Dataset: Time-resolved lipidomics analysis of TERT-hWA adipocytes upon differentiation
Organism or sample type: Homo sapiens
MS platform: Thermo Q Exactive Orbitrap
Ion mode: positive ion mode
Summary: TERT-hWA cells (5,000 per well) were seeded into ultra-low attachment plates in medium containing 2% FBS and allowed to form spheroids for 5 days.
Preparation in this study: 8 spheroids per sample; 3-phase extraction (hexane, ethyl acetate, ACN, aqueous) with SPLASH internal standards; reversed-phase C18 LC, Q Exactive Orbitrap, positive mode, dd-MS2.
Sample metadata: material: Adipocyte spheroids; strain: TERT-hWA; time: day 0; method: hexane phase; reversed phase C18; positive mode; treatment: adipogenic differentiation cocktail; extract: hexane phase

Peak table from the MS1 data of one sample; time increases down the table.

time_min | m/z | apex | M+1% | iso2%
0.32 | 257.0999 | 1.4e4 | - | -
0.32 | 302.8915 | 1.0e4 | - | -
0.37 | 331.2234 | 1.2e4 | - | -
0.37 | 334.1865 | 1.1e4 | - | -
0.41 | 786.7633 | 1.4e4 | - | -
0.41 | 348.8775 | 1.4e4 | - | -
0.41 | 573.8486 | 1.3e4 | - | -
0.41 | 321.3196 | 1.2e4 | - | -
0.46 | 337.2347 | 1.1e4 | - | -
0.50 | 688.7646 | 1.4e4 | - | -
0.50 | 438.7939 | 1.3e4 | - | -
0.50 | 416.8645 | 1.2e4 | - | -
0.54 | 313.2739 | 1.1e4 | - | -
0.59 | 476.9071 | 1.1e4 | - | -
0.77 | 478.8444 | 1.8e5 | - | -
0.77 | 546.8319 | 1.8e5 | - | -
0.77 | 252.1614 | 1.7e5 | - | -
0.77 | 624.8482 | 1.6e5 | - | -
0.77 | 342.8691 | 1.5e5 | - | -
0.77 | 457.2776 | 1.4e5 | - | -
0.77 | 410.8569 | 1.3e5 | - | -
0.77 | 682.8068 | 1.2e5 | - | -
0.77 | 412.8535 | 1.2e5 | - | -
0.77 | 614.8197 | 1.2e5 | - | -
0.77 | 344.8662 | 1.0e5 | - | -
0.77 | 558.8580 | 9.9e4 | - | -
0.77 | 379.2498 | 6.3e4 | - | -
0.77 | 335.2215 | 4.3e4 | - | -
0.81 | 460.3118 | 1.7e5 | - | -
0.81 | 634.8770 | 1.4e5 | - | -
0.81 | 422.8825 | 1.1e5 | - | -
0.81 | 692.8359 | 1.1e5 | - | -
0.81 | 702.8648 | 1.0e5 | - | -
0.81 | 760.8229 | 9.1e4 | - | -
0.81 | 770.8520 | 7.7e4 | - | -
0.81 | 490.8703 | 7.6e4 | - | -
0.81 | 408.9200 | 5.6e4 | - | -
0.81 | 342.1926 | 5.5e4 | - | -
0.86 | 296.2072 | 1.9e5 | - | -
0.86 | 260.1861 | 1.9e5 | - | -
0.86 | 252.1810 | 1.9e5 | - | -
0.86 | 290.2331 | 1.5e5 | - | -
0.86 | 368.2629 | 1.5e5 | - | -
0.86 | 269.1372 | 1.1e5 | - | -
0.86 | 306.2284 | 8.3e4 | - | -
0.86 | 257.1362 | 8.1e4 | - | -
0.86 | 283.1523 | 7.8e4 | - | -
0.86 | 258.2068 | 7.1e4 | - | -
0.86 | 260.1496 | 7.0e4 | - | -
0.90 | 292.2123 | 1.9e5 | - | -
0.90 | 278.1602 | 1.8e5 | - | -
0.90 | 302.1596 | 1.5e5 | - | -
0.90 | 310.2228 | 1.2e5 | - | -
0.90 | 293.1965 | 1.2e5 | - | -
0.90 | 294.1552 | 1.2e5 | - | -
0.90 | 264.1809 | 1.2e5 | - | -
0.90 | 295.2280 | 7.8e4 | - | -
0.90 | 326.2535 | 7.2e4 | - | -
0.90 | 288.1809 | 7.1e4 | - | -
0.90 | 276.1810 | 5.1e4 | - | -
0.90 | 338.2691 | 4.8e4 | - | -
0.90 | 308.2072 | 4.1e4 | - | -
0.95 | 330.1915 | 1.7e5 | - | -
0.95 | 274.1651 | 5.8e4 | - | -
0.95 | 337.2344 | 5.1e4 | - | -
0.99 | 300.2537 | 1.6e5 | - | -
0.99 | 376.0604 | 1.6e5 | - | -
0.99 | 332.2434 | 1.1e5 | - | -
0.99 | 302.1966 | 9.4e4 | - | -
0.99 | 304.2122 | 8.7e4 | - | -
0.99 | 298.2379 | 8.3e4 | - | -
0.99 | 272.2224 | 7.9e4 | - | -
0.99 | 284.2223 | 7.0e4 | - | -
0.99 | 286.2380 | 5.8e4 | - | -
0.99 | 362.2173 | 5.6e4 | - | -
0.99 | 270.2067 | 5.4e4 | - | -
0.99 | 280.2485 | 4.6e4 | - | -
0.99 | 294.2281 | 4.0e4 | - | -
0.99 | 390.2494 | 3.3e4 | - | -
0.99 | 352.2490 | 2.8e4 | - | -
1.04 | 498.3950 | 1.7e5 | - | -
1.04 | 360.0879 | 1.3e5 | - | -
1.04 | 415.2120 | 1.3e5 | - | -
1.04 | 358.2217 | 1.2e5 | - | -
1.04 | 304.1763 | 1.1e5 | - | -
1.04 | 304.3002 | 1.1e5 | - | -
1.04 | 311.1856 | 1.1e5 | - | -
1.04 | 272.2587 | 1.1e5 | - | -
1.04 | 256.1907 | 9.1e4 | - | -
1.04 | 290.2845 | 8.8e4 | - | -
1.04 | 386.2543 | 8.0e4 | - | -
1.04 | 253.1431 | 7.7e4 | - | -
1.04 | 288.2536 | 7.1e4 | - | -
1.04 | 302.2329 | 6.6e4 | - | -
1.04 | 295.1535 | 6.5e4 | - | -
1.04 | 674.5064 | 6.0e4 | - | -
1.04 | 330.2641 | 5.8e4 | - | -
1.04 | 350.2178 | 5.3e4 | - | -
1.04 | 376.2336 | 4.7e4 | - | -
1.04 | 346.2591 | 4.1e4 | - | -
